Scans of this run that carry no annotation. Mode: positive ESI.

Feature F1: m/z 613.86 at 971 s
487.149 4
495.116 5
499.186 37
500.318 8
528.274 5
541.308 4
548.419 18
549.302 80
550.529 27
553.376 5
569.278 4
581.260 20
582.158 7
582.770 15
583.386 13
591.933 100
596.146 5
605.016 86

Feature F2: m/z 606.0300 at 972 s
460.989 6
527.553 4
541.429 100
542.683 4
543.733 1

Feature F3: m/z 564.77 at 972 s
337.984 31
384.137 44
421.335 55
432.358 21
437.380 53
449.198 26
477.890 20
489.795 35
498.472 76
499.437 100
522.378 26
536.094 43
537.621 57
541.738 23
546.609 83
547.451 20
549.071 25
555.049 21

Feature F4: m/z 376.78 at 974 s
143.137 37
245.955 26
253.125 37
260.961 84
270.221 43
273.255 30
289.068 69
305.182 49
318.342 59
331.940 44
335.185 44
355.253 55
358.383 53
359.310 100
360.746 42
361.349 61
362.189 37
375.062 33

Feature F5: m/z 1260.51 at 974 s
704.335 14
801.781 13
1081.626 13
1114.258 29
1115.495 32
1130.420 38
1176.473 17
1201.548 100
1202.575 22
1215.332 72
1216.071 16
1216.812 24
1224.731 16
1231.379 32
1232.293 12
1240.968 18
1241.657 28
1242.504 18

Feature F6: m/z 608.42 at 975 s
461.527 3
462.465 5
520.928 1
528.147 1
529.070 4
533.789 1
542.582 100
543.327 62
544.192 6
544.972 4
545.751 1
546.551 1
549.100 1
585.552 4
590.006 1
598.190 5
598.828 2
599.526 3

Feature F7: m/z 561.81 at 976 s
355.147 1
375.169 1
416.747 4
462.245 1
474.482 2
478.089 2
479.244 1
483.244 11
489.551 1
497.231 100
497.896 11
498.761 2
500.703 1
504.359 2
517.350 2
543.337 2
551.884 1
552.744 4

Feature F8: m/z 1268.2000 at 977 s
1005.306 18
1020.765 12
1021.682 46
1022.670 50
1023.401 100
1024.428 44
1025.715 12
1038.591 10
1084.433 14
1108.527 19
1109.632 14
1210.626 27
1222.495 84
1223.635 18
1224.344 21
1240.779 11
1248.383 41
1249.450 15

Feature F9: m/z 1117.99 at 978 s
350.948 16
427.371 14
489.983 20
654.490 22
750.973 29
760.645 20
790.948 29
841.451 26
876.075 18
970.086 18
970.845 14
972.961 16
987.509 100
1072.367 50
1073.021 44
1082.334 30
1098.445 31
1099.662 42

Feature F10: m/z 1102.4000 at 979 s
483.119 3
614.128 3
615.071 4
618.217 3
619.343 3
736.465 4
753.323 5
754.316 9
793.439 3
810.354 6
811.355 12
953.431 3
954.458 20
955.429 4
971.660 37
972.403 100
973.526 3
1083.447 4

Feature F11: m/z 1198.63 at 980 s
527.346 9
598.381 8
624.382 9
628.421 52
629.408 11
642.384 100
643.448 28
693.412 18
879.567 9
880.554 9
1070.568 58
1071.506 22
1084.410 17
1153.500 40
1154.526 21
1179.604 64
1180.556 35
1181.514 10

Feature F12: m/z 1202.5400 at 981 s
541.354 5
542.377 4
682.364 8
683.387 6
894.365 11
912.482 5
955.597 4
956.507 4
1014.539 5
1042.523 3
1059.722 38
1060.590 100
1061.615 27
1062.644 5
1072.139 6
1073.404 25
1183.483 9
1184.586 5

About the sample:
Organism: Okeania lorea
Acquired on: LTQ Advantage Max spectrometer
Study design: Cyanobacterial samples identified as Okeania lorea were analysed by LC-MS/MS for GNPS molecular networking.
Method: LTQ Advantage Max
Dataset: Cyanobacteria, Okeania lorea
